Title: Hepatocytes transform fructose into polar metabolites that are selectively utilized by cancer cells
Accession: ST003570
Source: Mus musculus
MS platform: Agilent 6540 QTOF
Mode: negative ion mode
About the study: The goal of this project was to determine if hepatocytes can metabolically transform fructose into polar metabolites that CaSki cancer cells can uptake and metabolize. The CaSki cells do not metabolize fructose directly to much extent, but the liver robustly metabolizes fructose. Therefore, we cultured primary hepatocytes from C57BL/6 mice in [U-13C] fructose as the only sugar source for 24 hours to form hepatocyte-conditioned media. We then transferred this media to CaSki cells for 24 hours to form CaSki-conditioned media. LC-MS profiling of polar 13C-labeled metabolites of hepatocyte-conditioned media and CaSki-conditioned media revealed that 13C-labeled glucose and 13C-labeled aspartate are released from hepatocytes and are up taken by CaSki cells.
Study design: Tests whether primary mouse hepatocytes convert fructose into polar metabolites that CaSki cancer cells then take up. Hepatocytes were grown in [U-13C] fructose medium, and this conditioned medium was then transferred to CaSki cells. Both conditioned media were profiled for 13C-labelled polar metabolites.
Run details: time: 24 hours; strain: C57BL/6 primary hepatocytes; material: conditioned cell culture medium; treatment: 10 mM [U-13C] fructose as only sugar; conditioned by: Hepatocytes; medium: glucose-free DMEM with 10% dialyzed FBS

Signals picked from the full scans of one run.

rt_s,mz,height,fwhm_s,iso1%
325,168.861,1.9e3,19,-
325,328.170,1.0e3,32,-
325,221.176,7.7e2,7,-
325,218.971,7.6e2,8,-
326,334.919,1.2e3,14,-
326,357.926,9.4e2,9,-
326,325.026,8.5e2,4,-
326,334.976,7.0e2,22,-
326,738.586,5.8e2,7,-
327,365.249,1.4e3,20,-
327,433.901,1.2e3,25,-
327,120.951,1.2e3,39,-
327,257.943,1.1e3,24,-
327,119.949,1.0e3,69,-
327,594.970,8.4e2,61,-
327,355.922,7.3e2,21,-
327,316.910,7.0e2,11,-
327,192.888,6.9e2,18,-
327,994.942,6.9e2,16,-
327,315.908,6.0e2,8,-
328,393.282,1.7e3,22,-
328,435.896,1.5e3,20,-
328,332.154,1.2e3,7,-
328,229.074,7.1e2,18,-
328,244.792,6.5e2,8,-
328,488.973,6.5e2,16,-
328,137.033,6.3e2,6,-
329,166.061,1.7e3,7,-
329,325.191,1.3e3,67,-
329,294.182,1.3e3,105,-
329,311.168,8.8e2,25,-
330,248.065,2.0e3,15,-
330,279.053,1.7e3,19,-
330,276.935,1.5e3,13,-
330,380.910,1.2e3,29,-
330,158.997,1.0e3,14,-
330,418.190,1.0e3,24,-
330,171.138,9.1e2,9,-
330,207.074,7.7e2,9,-
330,171.001,7.6e2,35,-
330,358.920,7.0e2,25,-
330,484.881,6.9e2,11,-
330,738.597,6.8e2,16,-
330,321.994,6.0e2,6,-
330,118.007,5.8e2,12,-
331,494.977,1.2e3,48,-
331,175.075,1.1e3,10,-
331,238.110,8.5e2,6,-
331,275.100,6.7e2,10,-
331,944.960,5.7e2,9,-
331,468.591,5.7e2,11,-
332,123.024,1.0e3,13,-
332,318.725,7.5e2,16,-
332,180.993,7.4e2,17,-
332,972.160,6.0e2,11,-
332,71.013,6.0e2,9,-
332,468.585,5.9e2,22,-
332,440.883,5.9e2,11,-
333,132.994,2.0e3,15,-
333,436.896,1.3e3,11,-
333,111.001,9.3e2,8,-
333,168.062,6.9e2,4,-
333,314.730,6.1e2,6,-
334,152.888,1.2e3,10,-
334,212.929,1.2e3,8,-
334,259.126,9.5e2,6,-
334,686.212,8.7e2,40,-
334,307.114,6.5e2,18,-
334,956.181,6.5e2,13,-
334,55.037,6.0e2,8,-
335,209.036,1.6e3,9,-
335,320.000,7.5e2,7,-
335,53.060,6.7e2,6,-
335,542.519,6.4e2,18,-
336,234.938,1.3e3,9,-
336,138.863,9.8e2,15,-
336,200.959,8.5e2,9,-
336,121.948,7.7e2,5,-
337,150.888,1.2e3,9,-
337,544.970,9.3e2,9,-
337,161.046,7.5e2,17,-
337,227.026,7.2e2,10,-
337,339.202,6.6e2,10,-
337,674.415,5.8e2,11,-
338,273.102,1.2e3,6,-
338,159.000,1.1e3,8,-
338,260.767,8.3e2,16,-
338,197.963,7.7e2,12,-
338,972.142,6.9e2,23,-
339,166.058,1.9e3,5,-
339,152.050,8.4e2,13,-
340,324.987,1.2e3,6,-
340,388.970,7.9e2,22,-
341,166.059,1.5e3,26,-
341,135.946,1.4e3,10,-
341,188.986,9.3e2,20,-
341,390.662,6.8e2,26,-
341,117.050,6.1e2,7,-
341,229.067,5.7e2,9,-
342,273.096,1.0e3,6,-
342,494.972,8.5e2,9,-
342,240.797,8.0e2,24,-
342,482.570,6.8e2,6,-
342,173.967,6.1e2,8,-
343,218.971,9.2e2,9,-
343,466.589,7.9e2,56,-
343,258.926,7.3e2,11,-
343,542.525,5.7e2,14,-
344,200.958,1.1e3,13,-
344,176.964,9.0e2,23,-
344,220.066,7.5e2,8,-
344,143.110,6.3e2,17,-
344,199.172,5.9e2,14,-
345,258.769,1.2e3,26,-
345,230.993,1.2e3,10,-
345,324.983,1.1e3,7,-
345,336.697,6.6e2,9,-
345,302.750,6.3e2,13,-
346,55.037,6.7e2,14,-
346,57.034,5.9e2,27,-
348,316.726,1.2e3,48,-
349,186.832,1.6e3,61,-
349,334.699,1.0e3,41,-
349,330.705,8.0e2,23,-
349,260.763,7.6e2,11,-
349,540.525,7.3e2,32,-
350,162.958,7.5e2,9,-
350,438.972,6.4e2,11,-
350,376.684,5.9e2,14,-
350,644.969,5.9e2,13,-
351,406.634,8.8e2,17,-
352,191.025,1.1e3,17,-
352,464.591,7.2e2,31,-
353,142.976,1.5e3,23,-
353,332.702,1.3e3,55,-
353,284.272,1.3e3,27,-
353,256.239,1.1e3,11,-
353,122.001,7.3e2,18,-
354,299.967,8.4e2,9,-
354,450.623,5.7e2,10,-
355,108.991,9.9e2,12,-
355,480.564,8.5e2,18,-
355,149.005,8.4e2,18,-
355,524.550,7.8e2,18,-
355,175.969,6.8e2,8,-
355,418.188,6.1e2,10,-
356,280.990,1.0e3,5,-
357,232.923,8.4e2,17,-
357,390.660,7.8e2,8,-
357,258.922,7.4e2,5,-
358,182.992,2.0e3,46,-
358,89.971,1.1e3,34,-
358,138.861,9.8e2,39,-
358,270.058,8.8e2,9,-
359,258.770,1.3e3,23,-
359,218.969,1.1e3,17,-
359,324.983,1.0e3,8,-
359,121.997,8.3e2,8,-
359,120.950,6.8e2,16,-
359,357.919,6.1e2,10,-
360,140.980,2.1e3,33,-
360,256.772,1.1e3,25,-
360,334.919,1.0e3,44,-
360,237.126,9.3e2,17,-
360,173.971,8.0e2,8,-
360,233.940,7.7e2,17,-
360,336.690,6.6e2,5,-
361,269.060,1.6e3,17,-
361,169.101,1.5e3,40,-
361,276.937,1.2e3,56,-
361,256.243,9.9e2,7,-
361,238.982,9.7e2,15,-
361,392.660,8.8e2,12,-
361,616.453,7.3e2,45,-
362,276.077,1.6e3,19,-
362,150.891,1.5e3,54,-
362,197.969,1.3e3,15,-
362,294.185,1.2e3,11,-
362,364.893,1.1e3,12,-
362,260.766,1.1e3,15,-
362,255.940,1.0e3,9,-
362,257.939,9.5e2,17,-
362,433.901,8.7e2,24,-
362,338.971,8.5e2,11,-
362,176.849,7.9e2,9,-
362,125.948,7.4e2,5,-
362,408.631,7.3e2,36,-
362,339.198,6.6e2,19,-
363,205.078,2.1e3,60,-
363,87.974,1.7e3,31,-
363,53.040,1.6e3,55,-
363,152.883,1.6e3,29,-
363,144.985,1.4e3,6,-
363,182.996,1.4e3,14,-
363,80.975,9.4e2,44,-
363,238.109,8.7e2,9,-
363,315.910,8.3e2,26,-
363,227.027,8.2e2,6,-
363,355.921,8.1e2,31,-
363,154.881,7.6e2,10,-
